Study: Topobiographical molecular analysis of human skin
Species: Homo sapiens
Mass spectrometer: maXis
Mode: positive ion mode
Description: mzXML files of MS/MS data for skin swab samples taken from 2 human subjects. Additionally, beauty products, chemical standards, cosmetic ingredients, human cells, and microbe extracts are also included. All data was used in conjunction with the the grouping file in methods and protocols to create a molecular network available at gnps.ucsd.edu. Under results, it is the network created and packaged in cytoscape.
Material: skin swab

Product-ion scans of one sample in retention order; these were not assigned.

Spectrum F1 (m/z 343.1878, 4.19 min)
105.0329 32
105.0681 5
163.0758 100
164.0784 21
209.1558 6
234.1064 6
251.1993 6
267.1487 9
326.2349 11
336.6750 5

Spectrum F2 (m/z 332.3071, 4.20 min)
105.0329 19
106.0392 6
133.0982 4
149.0598 100
150.0635 10
155.8052 5
167.1138 5
282.0515 4
302.2361 5
314.2769 15

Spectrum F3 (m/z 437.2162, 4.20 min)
139.1123 17
234.1156 18
235.1336 38
293.1358 28
305.1408 19
338.1725 21
377.1545 100
379.1619 20
434.2478 25
435.2708 90

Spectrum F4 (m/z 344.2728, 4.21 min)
105.0336 40
105.0701 5
112.0840 5
163.0756 100
164.0784 9
251.2029 14
261.1850 8
264.1171 6
267.1539 6
311.1823 7

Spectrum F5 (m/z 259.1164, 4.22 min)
108.0914 66
119.0162 66
138.1175 66
160.0779 61
163.0751 71
164.0803 100
185.0641 59
210.0712 73
219.0463 61
245.0752 80

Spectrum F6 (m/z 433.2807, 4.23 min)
125.0966 6
171.1000 5
189.1139 7
227.1275 44
228.1321 10
245.1383 100
246.1412 17
397.2228 20
415.2332 58
416.2364 14

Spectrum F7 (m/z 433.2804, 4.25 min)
125.0976 10
190.1153 6
227.1275 69
245.1388 100
246.1418 17
359.1436 6
397.2234 34
415.2311 56
416.2359 23
431.2031 7

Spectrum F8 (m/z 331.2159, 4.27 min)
105.0333 24
149.0596 100
150.0626 9
177.0883 16
179.0871 6
195.1012 7
205.1241 9
227.2200 10
247.0884 6
276.0324 6

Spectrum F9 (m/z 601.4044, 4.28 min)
107.0489 44
108.0520 8
121.0655 6
147.0821 7
155.0979 6
189.1291 12
283.1689 100
284.1740 23
365.1347 45
366.1383 8

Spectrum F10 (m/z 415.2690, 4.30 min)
99.0453 9
125.0964 24
153.0924 13
171.1002 54
189.1108 47
227.1282 100
228.1305 16
379.2500 12
397.2203 31
398.2267 11

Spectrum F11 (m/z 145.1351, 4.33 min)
97.0235 16
97.0725 19
103.0760 100
104.0103 19
109.1014 45
115.0771 27
117.0905 53
118.0939 20
122.0238 20
128.9496 28

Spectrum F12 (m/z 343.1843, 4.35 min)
105.0340 48
107.0459 6
163.0756 100
164.0777 12
193.1234 6
194.1331 6
211.1324 12
219.0933 6
253.2170 8
293.2105 8

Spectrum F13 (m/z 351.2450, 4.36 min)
109.1024 33
117.0892 32
123.0780 32
151.1159 32
153.1365 33
185.1560 31
241.1151 33
307.1675 33
321.0642 33
349.1997 100

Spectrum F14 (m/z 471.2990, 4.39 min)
133.0861 62
166.0919 70
187.1091 40
188.1031 46
191.1045 37
227.1272 87
245.1385 40
261.1118 100
437.3039 36
453.2464 47

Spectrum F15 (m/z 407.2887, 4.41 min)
121.0394 100
183.0949 47
213.0759 47
229.1457 72
273.1233 43
318.1426 47
369.6960 43
387.2404 74
405.2299 69
405.2558 86

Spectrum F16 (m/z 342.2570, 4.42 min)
105.0329 39
163.0747 100
164.0761 8
175.1463 6
191.9564 6
228.1246 10
249.1832 15
267.1941 7
268.1920 8
306.2032 6

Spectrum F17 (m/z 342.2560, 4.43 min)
105.0334 45
106.0339 4
133.1027 5
163.0753 100
164.0788 16
195.1399 5
239.1323 4
249.1883 7
291.1916 5
293.2104 4

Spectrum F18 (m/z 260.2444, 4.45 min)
88.1252 8
106.0861 100
155.1432 13
166.0539 8
193.0928 7
199.1680 46
200.1773 10
208.1821 8
227.1619 8
242.2159 11

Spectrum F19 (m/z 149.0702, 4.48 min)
105.0340 100
106.0352 25
128.9993 44
130.0084 37
132.0041 37
140.0566 42

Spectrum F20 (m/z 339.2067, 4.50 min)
109.1025 5
119.0335 3
163.0750 4
181.0829 3
211.0926 3
229.0419 3
299.1472 3
309.6713 3
337.1046 100
337.1947 3

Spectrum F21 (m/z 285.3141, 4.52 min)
91.0533 4
103.0582 3
113.0564 3
133.0822 3
203.0281 3
205.2039 3
240.2318 100
241.2323 24
249.1869 3
251.2027 3

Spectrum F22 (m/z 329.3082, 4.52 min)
105.0331 46
130.1082 8
149.0594 100
149.0928 8
149.1380 7
230.0781 8
265.1133 9
265.2234 7
278.0810 9
298.1577 8

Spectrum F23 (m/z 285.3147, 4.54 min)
127.0713 2
133.1074 3
159.0205 3
159.9621 2
185.0154 2
240.1991 2
240.2323 100
240.9083 3
241.2351 22
242.2391 4

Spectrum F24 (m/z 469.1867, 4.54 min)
131.0851 51
150.0961 37
261.1145 49
313.1586 40
349.1889 41
369.1725 40
413.2856 41
431.2693 40
467.2184 66
467.2650 100

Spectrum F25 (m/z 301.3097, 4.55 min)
113.0569 3
240.2313 100
241.2359 12
242.2402 4
254.2463 3

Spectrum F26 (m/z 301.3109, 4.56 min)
105.0314 4
108.0514 5
113.0609 4
212.0875 3
217.0939 3
240.2319 100
241.2361 28
242.2374 4
278.1297 4
299.0681 5

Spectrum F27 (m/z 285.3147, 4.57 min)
121.0834 11
137.1006 14
186.0256 14
200.1404 15
209.1329 16
210.2010 14
240.2309 100
241.2313 23
249.1474 12
254.9094 14

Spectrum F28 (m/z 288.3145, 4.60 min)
106.0852 100
112.0839 17
151.1111 17
179.0579 19
221.0902 22
231.0018 19
241.2425 29
250.1732 21
253.1783 19
286.2916 34

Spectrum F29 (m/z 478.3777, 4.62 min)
218.1498 17
227.0663 18
280.2592 20
298.2755 19
316.2860 100
317.2908 45
335.2686 17
377.1265 18
441.2451 51
476.2939 22

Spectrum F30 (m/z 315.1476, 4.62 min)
105.0327 32
123.1169 6
129.0694 7
149.0595 100
150.0630 17
151.0685 10
163.0117 6
207.1481 6
263.1922 8
313.1987 7
